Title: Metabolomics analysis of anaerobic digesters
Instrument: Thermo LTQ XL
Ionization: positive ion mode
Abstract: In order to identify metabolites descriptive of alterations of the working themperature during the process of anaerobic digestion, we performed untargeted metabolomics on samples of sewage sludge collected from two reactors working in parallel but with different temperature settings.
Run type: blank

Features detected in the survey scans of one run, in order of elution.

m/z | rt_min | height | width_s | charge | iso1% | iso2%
75.099 | 20.47 | 4.5e3 | 6 | - | - | -
406.202 | 20.49 | 8.8e3 | 59 | - | - | -
194.617 | 20.49 | 7.2e3 | 12 | - | - | -
208.990 | 20.49 | 6.4e3 | 9 | - | - | -
131.162 | 20.49 | 6.0e3 | 14 | - | - | -
165.109 | 20.50 | 3.0e5 | 14 | - | - | -
267.172 | 20.50 | 7.1e3 | 19 | - | - | -
286.123 | 20.53 | 1.0e4 | 9 | - | - | -
164.123 | 20.53 | 8.7e3 | 22 | - | - | -
326.067 | 20.56 | 1.3e4 | 19 | - | - | -
130.058 | 20.56 | 7.7e3 | 7 | - | - | -
237.979 | 20.56 | 5.5e3 | 8 | - | - | -
325.073 | 20.58 | 1.4e4 | 17 | - | - | -
109.075 | 20.58 | 9.0e3 | 19 | - | - | -
391.224 | 20.58 | 6.2e3 | 10 | - | - | -
164.125 | 20.59 | 1.2e4 | 5 | - | - | -
164.094 | 20.59 | 9.5e3 | 28 | - | - | -
114.091 | 20.62 | 1.3e4 | 6 | - | - | -
288.117 | 20.62 | 1.0e4 | 10 | - | - | -
217.049 | 20.62 | 1.0e4 | 22 | - | - | -
194.117 | 20.62 | 7.6e3 | 7 | - | - | -
105.042 | 20.62 | 5.9e3 | 6 | - | - | -
112.895 | 20.64 | 1.8e4 | 7 | - | - | -
164.106 | 20.65 | 5.1e4 | 9 | - | - | -
247.209 | 20.65 | 5.9e3 | 5 | - | - | -
287.116 | 20.67 | 1.1e5 | 61 | - | - | -
158.012 | 20.67 | 4.4e4 | 22 | - | - | -
104.106 | 20.67 | 1.5e4 | 12 | - | - | -
139.991 | 20.67 | 6.7e3 | 12 | - | - | -
147.097 | 20.67 | 6.2e3 | 5 | - | - | -
164.116 | 20.71 | 3.5e4 | 19 | - | - | -
98.975 | 20.71 | 1.2e4 | 52 | - | - | -
77.004 | 20.71 | 7.5e3 | 14 | - | - | -
155.154 | 20.71 | 6.8e3 | 7 | - | - | -
117.113 | 20.73 | 1.4e4 | 9 | - | - | -
60.057 | 20.73 | 9.7e3 | 23 | - | - | -
222.152 | 20.73 | 6.1e3 | 13 | - | - | -
465.732 | 20.73 | 5.9e3 | 29 | - | - | -
146.094 | 20.74 | 1.7e4 | 23 | - | - | -
195.122 | 20.74 | 8.2e3 | 5 | - | - | -
306.263 | 20.77 | 1.0e4 | 23 | - | - | -
146.093 | 20.79 | 2.4e4 | 5 | - | - | -
325.073 | 20.79 | 2.0e4 | 40 | - | - | -
268.097 | 20.79 | 2.0e4 | 14 | - | - | -
463.303 | 20.79 | 1.3e4 | 12 | - | - | -
194.617 | 20.79 | 8.1e3 | 13 | - | - | -
524.305 | 20.79 | 7.4e3 | 17 | - | - | -
158.153 | 20.79 | 6.1e3 | 5 | - | - | -
165.109 | 20.80 | 3.2e5 | 9 | - | - | -
153.090 | 20.80 | 1.2e4 | 13 | - | - | -
104.107 | 20.80 | 1.1e4 | 22 | - | - | -
482.403 | 20.80 | 8.3e3 | 7 | - | - | -
206.120 | 20.80 | 5.5e3 | 6 | - | - | -
480.279 | 20.82 | 1.1e4 | 48 | - | - | -
268.102 | 20.82 | 1.0e4 | 5 | - | - | -
158.983 | 20.82 | 7.6e3 | 19 | - | - | -
112.895 | 20.83 | 2.5e4 | 13 | - | - | -
164.140 | 20.83 | 1.2e4 | 14 | - | - | -
419.276 | 20.83 | 1.1e4 | 27 | - | - | -
158.986 | 20.83 | 7.5e3 | 22 | - | - | -
268.102 | 20.85 | 1.2e4 | 9 | - | - | -
194.117 | 20.85 | 1.0e4 | 21 | - | - | -
213.934 | 20.85 | 8.8e3 | 17 | - | - | -
166.112 | 20.86 | 1.7e4 | 21 | - | - | -
166.116 | 20.86 | 1.1e4 | 55 | - | - | -
218.996 | 20.86 | 1.1e4 | 16 | - | - | -
289.113 | 20.86 | 1.0e4 | 22 | - | - | -
124.086 | 20.86 | 9.3e3 | 25 | - | - | -
415.324 | 20.86 | 8.7e3 | 6 | - | - | -
140.001 | 20.91 | 1.7e5 | 37 | - | - | -
164.117 | 20.91 | 2.5e4 | 4 | - | - | -
165.109 | 20.92 | 3.2e5 | 12 | - | - | -
164.094 | 20.92 | 9.5e3 | 21 | - | - | -
81.044 | 20.92 | 9.5e3 | 86 | - | - | -
114.091 | 20.94 | 1.5e4 | 30 | - | - | -
302.305 | 20.94 | 1.2e4 | 6 | - | - | -
372.347 | 20.94 | 8.6e3 | 37 | - | - | -
130.058 | 20.94 | 7.6e3 | 8 | - | - | -
399.999 | 20.94 | 6.7e3 | 14 | - | - | -
288.117 | 20.95 | 1.1e4 | 19 | - | - | -
267.171 | 20.95 | 9.3e3 | 21 | - | - | -
117.113 | 20.97 | 1.9e4 | 8 | - | - | -
158.985 | 20.97 | 8.7e3 | 7 | - | - | -
194.618 | 20.97 | 7.6e3 | 49 | - | - | -
147.097 | 20.97 | 5.9e3 | 19 | - | - | -
241.049 | 20.98 | 9.3e3 | 23 | - | - | -
79.029 | 20.98 | 7.2e3 | 13 | - | - | -
281.189 | 20.98 | 4.7e3 | 9 | - | - | -
164.123 | 21.00 | 1.2e4 | 37 | - | - | -
131.162 | 21.00 | 6.7e3 | 6 | - | - | -
206.120 | 21.00 | 6.6e3 | 5 | - | - | -
95.060 | 21.01 | 9.0e3 | 11 | - | - | -
164.140 | 21.03 | 1.7e4 | 20 | - | - | -
124.095 | 21.03 | 1.2e4 | 15 | - | - | -
151.096 | 21.03 | 9.5e3 | 42 | - | - | -
326.066 | 21.06 | 1.4e4 | 14 | - | - | -
247.209 | 21.06 | 7.6e3 | 14 | - | - | -
107.055 | 21.06 | 4.5e3 | 6 | - | - | -
406.202 | 21.07 | 1.0e4 | 116 | - | - | -
289.113 | 21.07 | 9.2e3 | 14 | - | - | -
139.992 | 21.07 | 4.9e3 | 13 | - | - | -
138.938 | 21.09 | 8.9e3 | 15 | - | - | -
325.068 | 21.09 | 7.9e3 | 8 | - | - | -
164.079 | 21.10 | 1.8e4 | 26 | - | - | -
372.347 | 21.10 | 8.6e3 | 6 | - | - | -
213.934 | 21.10 | 8.4e3 | 17 | - | - | -
328.321 | 21.10 | 7.9e3 | 48 | - | - | -
263.178 | 21.10 | 6.7e3 | 6 | - | - | -
165.109 | 21.12 | 3.0e5 | 10 | - | - | -
286.122 | 21.12 | 8.3e3 | 5 | - | - | -
124.086 | 21.12 | 7.6e3 | 20 | - | - | -
167.110 | 21.13 | 1.2e4 | 98 | - | - | -
200.025 | 21.15 | 8.7e3 | 8 | - | - | -
302.305 | 21.15 | 8.1e3 | 5 | - | - | -
81.987 | 21.16 | 2.7e4 | 12 | - | - | -
222.163 | 21.16 | 9.6e3 | 14 | - | - | -
503.376 | 21.16 | 8.9e3 | 14 | - | - | -
207.158 | 21.16 | 8.1e3 | 4 | - | - | -
243.287 | 21.16 | 6.9e3 | 22 | - | - | -
193.142 | 21.16 | 4.9e3 | 7 | - | - | -
60.057 | 21.18 | 1.1e4 | 15 | - | - | -
326.066 | 21.19 | 1.1e4 | 12 | - | - | -
164.090 | 21.19 | 8.0e3 | 5 | - | - | -
69.044 | 21.19 | 7.8e3 | 15 | - | - | -
609.175 | 21.19 | 7.5e3 | 19 | - | - | -
286.106 | 21.21 | 1.5e4 | 14 | - | - | -
193.143 | 21.21 | 7.7e3 | 26 | - | - | -
164.126 | 21.21 | 7.7e3 | 7 | - | - | -
95.060 | 21.21 | 6.4e3 | 18 | - | - | -
286.102 | 21.21 | 6.0e3 | 8 | - | - | -
218.996 | 21.22 | 7.7e3 | 7 | - | - | -
130.058 | 21.24 | 5.8e3 | 14 | - | - | -
286.107 | 21.27 | 1.7e4 | 5 | - | - | -
204.141 | 21.28 | 1.5e4 | 44 | - | - | -
146.094 | 21.28 | 1.2e4 | 11 | - | - | -
267.171 | 21.28 | 1.0e4 | 28 | - | - | -
109.076 | 21.28 | 7.0e3 | 31 | - | - | -
482.405 | 21.28 | 6.9e3 | 12 | - | - | -
277.104 | 21.28 | 5.9e3 | 12 | - | - | -
120.966 | 21.30 | 1.2e4 | 32 | - | - | -
180.978 | 21.30 | 1.1e4 | 38 | - | - | -
399.999 | 21.30 | 9.8e3 | 52 | - | - | -
206.991 | 21.30 | 7.7e3 | 7 | - | - | -
158.153 | 21.30 | 6.6e3 | 7 | - | - | -
263.178 | 21.30 | 5.9e3 | 9 | - | - | -
168.122 | 21.31 | 6.5e3 | 8 | - | - | -
419.276 | 21.33 | 1.0e4 | 10 | - | - | -
172.152 | 21.33 | 7.0e3 | 8 | - | - | -
214.083 | 21.33 | 5.9e3 | 8 | - | - | -
286.119 | 21.34 | 2.6e4 | 15 | - | - | -
268.103 | 21.34 | 1.4e4 | 29 | - | - | -
567.327 | 21.34 | 1.3e4 | 46 | - | - | -
372.347 | 21.34 | 1.0e4 | 42 | - | - | -
95.024 | 21.36 | 5.3e3 | 8 | - | - | -
524.305 | 21.37 | 8.1e3 | 6 | - | - | -
356.352 | 21.39 | 9.7e3 | 13 | - | - | -
224.127 | 21.39 | 8.7e3 | 22 | - | - | -
138.938 | 21.39 | 7.9e3 | 14 | - | - | -
104.107 | 21.39 | 7.5e3 | 5 | - | - | -
194.117 | 21.40 | 9.7e3 | 27 | - | - | -
241.049 | 21.40 | 9.4e3 | 10 | - | - | -
218.996 | 21.40 | 6.0e3 | 7 | - | - | -
164.201 | 21.40 | 4.6e3 | 7 | - | - | -
164.171 | 21.42 | 2.2e4 | 300 | - | - | -
164.095 | 21.42 | 1.2e4 | 19 | - | - | -
79.029 | 21.42 | 7.5e3 | 20 | - | - | -
164.106 | 21.43 | 8.5e4 | 7 | 1 | 20 | -
165.109 | 21.45 | 3.6e5 | 38 | - | - | -
212.086 | 21.45 | 1.1e4 | 32 | - | - | -
207.158 | 21.45 | 9.2e3 | 26 | - | - | -
164.122 | 21.46 | 1.2e4 | 35 | - | - | -
274.237 | 21.46 | 7.9e3 | 14 | - | - | -
164.129 | 21.46 | 7.8e3 | 12 | - | - | -
328.321 | 21.46 | 6.1e3 | 10 | - | - | -
77.004 | 21.46 | 6.0e3 | 13 | - | - | -
81.987 | 21.48 | 2.4e4 | 14 | - | - | -
286.108 | 21.48 | 1.7e4 | 22 | - | - | -
67.029 | 21.48 | 5.6e3 | 13 | - | - | -
164.106 | 21.49 | 1.0e5 | 5 | - | - | -
164.113 | 21.49 | 8.3e4 | 8 | 1 | 18 | -
192.141 | 21.49 | 5.3e4 | 111 | - | - | -
146.094 | 21.49 | 2.0e4 | 10 | - | - | -
316.985 | 21.49 | 1.5e4 | 13 | - | - | -
260.044 | 21.49 | 9.6e3 | 6 | - | - | -
438.378 | 21.49 | 8.3e3 | 15 | - | - | -
139.990 | 21.51 | 7.1e3 | 47 | - | - | -
130.058 | 21.51 | 5.5e3 | 7 | - | - | -
98.975 | 21.52 | 8.5e3 | 19 | - | - | -
138.938 | 21.52 | 8.1e3 | 20 | - | - | -
149.081 | 21.52 | 5.2e3 | 8 | - | - | -
268.097 | 21.54 | 2.7e4 | 7 | - | - | -
289.112 | 21.54 | 1.2e4 | 6 | - | - | -
354.941 | 21.54 | 6.6e3 | 19 | - | - | -
56.049 | 21.54 | 6.3e3 | 14 | - | - | -
449.217 | 21.57 | 1.0e4 | 21 | - | - | -
164.092 | 21.58 | 9.1e3 | 13 | - | - | -
195.122 | 21.58 | 5.5e3 | 11 | - | - | -
117.113 | 21.60 | 2.5e4 | 9 | - | - | -
482.404 | 21.60 | 5.4e3 | 7 | - | - | -
391.284 | 21.61 | 1.1e4 | 26 | - | - | -
